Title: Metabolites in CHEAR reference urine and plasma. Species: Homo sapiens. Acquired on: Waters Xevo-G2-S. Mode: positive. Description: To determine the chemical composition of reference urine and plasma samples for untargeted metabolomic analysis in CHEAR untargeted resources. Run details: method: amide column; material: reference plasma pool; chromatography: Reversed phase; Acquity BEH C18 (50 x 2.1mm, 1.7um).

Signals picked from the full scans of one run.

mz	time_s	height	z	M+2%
172.115	302	1.0e3	-	-
1156.054	302	5.3e2	-	-
662.058	302	5.1e2	-	-
793.002	302	3.9e2	-	-
442.979	302	3.7e2	-	-
481.977	302	3.7e2	-	-
908.992	302	3.6e2	-	-
1187.986	302	3.2e2	-	-
1006.955	302	2.4e2	-	-
728.975	303	1.1e3	1	-
708.054	303	9.0e2	-	-
1150.995	303	8.4e2	-	-
324.011	303	5.8e2	-	-
1159.003	303	4.8e2	-	-
1158.960	303	4.6e2	-	-
1041.033	303	4.1e2	-	-
1079.972	303	3.4e2	-	-
360.954	303	3.3e2	-	-
1157.935	303	3.2e2	-	-
444.009	304	1.6e3	-	-
1133.945	304	9.3e2	-	-
383.986	304	8.6e2	-	-
793.979	304	7.3e2	1	-
541.964	304	6.9e2	-	-
696.003	304	6.3e2	-	-
234.955	304	6.0e2	-	-
415.021	304	5.7e2	-	-
417.023	304	5.1e2	-	-
323.986	304	4.9e2	-	-
792.046	304	4.4e2	-	-
788.000	304	3.9e2	-	-
466.000	304	3.4e2	-	-
242.276	304	2.7e2	-	-
348.018	305	1.1e3	-	-
695.032	305	5.7e2	-	-
1037.035	305	5.6e2	-	-
791.952	305	5.6e2	-	-
342.015	305	5.5e2	-	-
1136.983	305	5.3e2	-	-
146.986	305	4.8e2	-	-
172.956	305	4.1e2	-	-
1177.981	305	4.0e2	-	-
352.019	305	3.9e2	-	-
1173.961	305	3.5e2	1	-
792.006	306	9.3e2	-	-
708.024	306	7.0e2	-	-
694.065	306	5.9e2	-	-
217.107	306	4.5e2	-	-
1040.017	306	4.4e2	-	-
717.997	306	4.2e2	-	-
711.080	306	3.8e2	-	-
811.023	306	3.5e2	-	-
1151.963	306	3.2e2	-	-
1149.022	306	3.0e2	-	-
712.976	307	1.2e3	-	-
1039.034	307	9.8e2	-	-
146.978	307	9.2e2	-	-
713.026	307	8.6e2	-	-
716.008	307	8.5e2	-	-
792.018	307	8.2e2	-	-
1156.974	307	7.0e2	-	-
697.023	307	6.9e2	-	-
355.011	307	6.0e2	-	-
294.100	307	5.7e2	-	-
1036.999	307	5.4e2	-	-
669.010	307	5.2e2	-	-
634.444	307	4.4e2	-	-
283.178	307	3.3e2	-	-
351.000	308	1.2e3	-	-
648.038	308	8.6e2	-	-
538.922	308	7.2e2	-	-
370.996	308	6.7e2	-	-
481.948	308	6.3e2	-	-
103.957	308	6.2e2	-	-
810.950	308	5.8e2	-	-
139.986	308	4.4e2	-	-
695.975	308	4.1e2	-	-
1039.077	308	3.4e2	-	-
1061.002	308	3.4e2	-	-
790.051	308	3.4e2	-	-
193.931	308	2.8e2	-	-
655.016	308	2.5e2	-	-
791.977	309	1.3e3	-	-
696.019	309	9.1e2	-	-
728.950	309	8.4e2	-	-
691.980	309	6.6e2	-	-
700.016	309	4.9e2	-	-
446.992	309	4.8e2	-	-
171.146	309	3.4e2	-	-
1139.023	309	3.3e2	-	-
693.996	310	1.6e3	-	-
791.988	310	1.4e3	-	-
510.306	310	8.7e2	-	-
1137.019	310	6.9e2	-	-
695.022	310	6.6e2	-	-
305.155	310	6.5e2	-	-
590.429	310	6.1e2	-	-
546.392	310	4.3e2	-	-
1038.978	310	4.3e2	-	-
714.020	310	4.0e2	-	-
1155.907	310	3.4e2	-	-
708.040	311	1.1e3	-	-
713.090	311	6.1e2	-	-
405.955	311	5.9e2	-	-
1137.996	311	4.4e2	-	-
486.964	311	4.2e2	-	-
769.162	311	4.1e2	-	-
174.087	311	3.6e2	-	-
883.894	311	2.5e2	-	-
694.050	312	1.5e3	-	-
406.051	312	1.1e3	-	-
728.969	312	8.9e2	-	-
234.949	312	8.3e2	-	-
465.986	312	7.1e2	-	-
432.284	312	6.9e2	-	-
908.959	312	6.8e2	-	-
695.010	312	5.4e2	-	-
1131.950	312	4.1e2	-	-
1154.017	312	4.0e2	-	-
645.039	312	4.0e2	-	-
731.973	312	3.6e2	-	-
741.513	312	3.6e2	-	-
722.493	312	2.9e2	-	-
792.035	313	6.7e2	-	-
791.013	313	6.3e2	-	-
141.964	313	5.8e2	-	-
811.973	313	5.5e2	-	-
647.061	313	5.4e2	-	-
826.952	313	5.3e2	-	-
1135.048	313	4.5e2	-	-
471.106	313	4.3e2	-	-
416.040	313	4.1e2	-	-
528.281	314	1.1e3	-	-
1155.950	314	9.0e2	1	-
1055.545	314	8.6e2	-	-
358.964	314	8.1e2	-	-
146.981	314	7.9e2	-	-
1036.044	314	5.9e2	-	-
409.177	314	4.1e2	-	-
595.884	314	4.0e2	-	-
172.127	314	4.0e2	-	-
908.907	314	2.9e2	-	-
528.286	315	1.5e3	-	-
1055.578	315	1.0e3	1	-
1136.958	315	4.6e2	-	-
291.894	315	4.6e2	-	-
795.005	315	4.6e2	-	-
712.952	315	4.4e2	-	-
133.069	315	3.4e2	-	-
317.045	316	7.4e2	-	-
751.048	316	6.7e2	-	-
711.096	316	6.1e2	-	-
1132.006	316	4.5e2	-	-
713.985	316	4.2e2	-	-
323.987	316	3.9e2	-	-
585.025	316	3.7e2	-	-
347.029	318	1.6e3	-	-
114.066	318	1.6e3	-	-
172.118	318	1.3e3	-	-
538.944	318	7.5e2	-	-
353.123	318	7.1e2	-	-
1134.959	318	7.0e2	-	-
139.990	318	5.7e2	-	-
131.162	318	5.6e2	-	-
486.955	318	4.8e2	-	-
1172.945	318	4.5e2	-	-
133.064	318	4.4e2	-	-
352.022	318	4.4e2	-	-
283.172	318	4.4e2	-	-
924.940	318	2.9e2	-	-
1140.016	318	2.3e2	-	-
788.947	319	1.5e3	-	-
348.017	319	8.1e2	-	-
1133.932	319	6.1e2	-	-
1151.040	319	5.5e2	-	-
1156.032	319	4.6e2	-	-
303.029	319	4.2e2	-	-
324.017	319	3.9e2	-	-
389.975	319	3.6e2	-	-
174.092	319	3.3e2	-	-
729.973	319	2.3e2	-	-
415.037	320	1.5e3	-	-
712.994	320	1.4e3	-	-
176.009	320	9.8e2	-	-
367.968	320	5.3e2	-	-
694.996	320	5.1e2	-	-
465.971	321	1.6e3	-	-
647.001	321	1.1e3	1	-
806.009	321	7.8e2	-	-
344.226	321	6.6e2	-	-
1151.016	321	6.3e2	-	-
689.012	321	6.0e2	-	-
634.455	321	5.5e2	-	-
383.945	321	5.1e2	-	-
494.942	321	4.8e2	-	-
810.940	321	4.7e2	-	-
886.966	321	4.3e2	-	-
300.027	321	4.1e2	-	-
432.293	321	3.9e2	-	-
1038.024	321	3.4e2	-	-
